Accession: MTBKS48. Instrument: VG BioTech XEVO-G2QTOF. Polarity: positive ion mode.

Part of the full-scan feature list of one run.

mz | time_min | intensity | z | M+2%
178.991 | 9.97 | 3.0e2 | - | -
90.506 | 9.97 | 3.2e2 | - | -
613.399 | 9.97 | 6.8e2 | - | -
223.987 | 9.97 | 3.0e2 | - | -
111.521 | 9.98 | 3.1e2 | - | -
614.411 | 9.98 | 4.6e2 | - | -
454.286 | 9.99 | 6.9e2 | 1 | -
454.294 | 9.99 | 8.3e2 | - | -
110.020 | 9.99 | 3.8e2 | - | -
90.509 | 9.99 | 3.2e2 | - | -
614.426 | 10.00 | 3.7e2 | - | -
613.408 | 10.00 | 7.7e2 | - | -
278.184 | 10.01 | 5.7e2 | - | -
497.342 | 10.02 | 4.1e2 | - | -
110.019 | 10.03 | 3.4e2 | - | -
156.990 | 10.03 | 3.0e2 | - | -
278.181 | 10.03 | 2.9e2 | - | -
90.507 | 10.04 | 5.2e2 | - | -
111.522 | 10.04 | 4.1e2 | - | -
223.988 | 10.04 | 4.0e2 | - | -
140.995 | 10.04 | 3.2e2 | - | -
182.964 | 10.04 | 3.1e2 | - | -
186.984 | 10.05 | 3.5e2 | - | -
141.984 | 10.06 | 6.0e2 | - | -
182.963 | 10.08 | 3.0e2 | - | -
110.020 | 10.08 | 3.3e2 | - | -
223.987 | 10.09 | 4.0e2 | - | -
90.508 | 10.10 | 4.2e2 | - | -
184.986 | 10.11 | 6.7e2 | - | -
156.991 | 10.11 | 3.4e2 | - | -
91.505 | 10.12 | 4.1e2 | - | -
196.067 | 10.12 | 3.1e2 | - | -
141.981 | 10.12 | 3.5e2 | - | -
110.021 | 10.12 | 2.9e2 | - | -
131.534 | 10.13 | 3.8e2 | - | -
657.217 | 10.13 | 3.3e2 | - | -
90.509 | 10.13 | 3.1e2 | - | -
141.983 | 10.13 | 4.6e2 | - | -
182.961 | 10.13 | 3.1e2 | - | -
673.215 | 10.14 | 3.2e2 | - | -
223.987 | 10.15 | 3.5e2 | - | -
178.989 | 10.16 | 3.3e2 | - | -
111.522 | 10.16 | 5.3e2 | - | -
223.988 | 10.16 | 3.7e2 | - | -
112.520 | 10.17 | 4.0e2 | - | -
186.985 | 10.19 | 3.7e2 | - | -
182.963 | 10.19 | 3.8e2 | - | -
195.995 | 10.19 | 3.1e2 | - | -
111.521 | 10.20 | 4.2e2 | - | -
223.985 | 10.20 | 3.1e2 | - | -
184.985 | 10.20 | 7.4e2 | - | -
110.022 | 10.20 | 3.8e2 | - | -
91.506 | 10.21 | 3.0e2 | - | -
182.960 | 10.21 | 3.6e2 | - | -
110.019 | 10.22 | 3.0e2 | - | -
223.989 | 10.22 | 4.7e2 | - | -
111.520 | 10.22 | 4.4e2 | - | -
111.524 | 10.23 | 5.4e2 | - | -
141.981 | 10.23 | 4.3e2 | - | -
130.053 | 10.24 | 3.1e2 | - | -
223.991 | 10.25 | 4.8e2 | - | -
276.052 | 10.27 | 3.8e2 | - | -
111.521 | 10.27 | 3.8e2 | - | -
184.985 | 10.27 | 8.4e2 | - | -
141.985 | 10.28 | 4.5e2 | - | -
150.026 | 10.28 | 4.0e2 | - | -
317.114 | 10.28 | 4.0e2 | - | -
150.030 | 10.28 | 3.3e2 | - | -
279.159 | 10.28 | 4.4e2 | - | -
279.092 | 10.28 | 3.7e2 | - | -
113.015 | 10.28 | 3.0e2 | - | -
90.508 | 10.29 | 4.1e2 | - | -
111.519 | 10.29 | 3.5e2 | - | -
186.981 | 10.30 | 2.9e2 | - | -
182.964 | 10.30 | 3.6e2 | - | -
178.992 | 10.31 | 4.3e2 | - | -
112.518 | 10.32 | 4.2e2 | - | -
186.984 | 10.32 | 3.3e2 | - | -
112.521 | 10.33 | 3.6e2 | - | -
184.987 | 10.35 | 6.8e2 | - | -
182.963 | 10.35 | 5.2e2 | - | -
223.990 | 10.35 | 4.8e2 | - | -
110.021 | 10.36 | 4.8e2 | - | -
140.996 | 10.37 | 3.3e2 | - | -
186.981 | 10.37 | 3.6e2 | - | -
156.992 | 10.37 | 4.1e2 | - | -
182.961 | 10.39 | 3.2e2 | - | -
223.995 | 10.39 | 3.1e2 | - | -
90.507 | 10.43 | 4.8e2 | - | -
184.985 | 10.44 | 8.4e2 | 1 | -
279.095 | 10.44 | 4.3e2 | - | -
178.992 | 10.45 | 3.2e2 | - | -
339.159 | 10.45 | 3.4e2 | - | -
111.521 | 10.46 | 3.7e2 | - | -
90.508 | 10.46 | 5.3e2 | - | -
113.017 | 10.47 | 3.2e2 | - | -
110.019 | 10.47 | 3.2e2 | - | -
223.988 | 10.48 | 5.5e2 | - | -
195.995 | 10.48 | 2.9e2 | - | -
223.992 | 10.49 | 7.9e2 | - | -
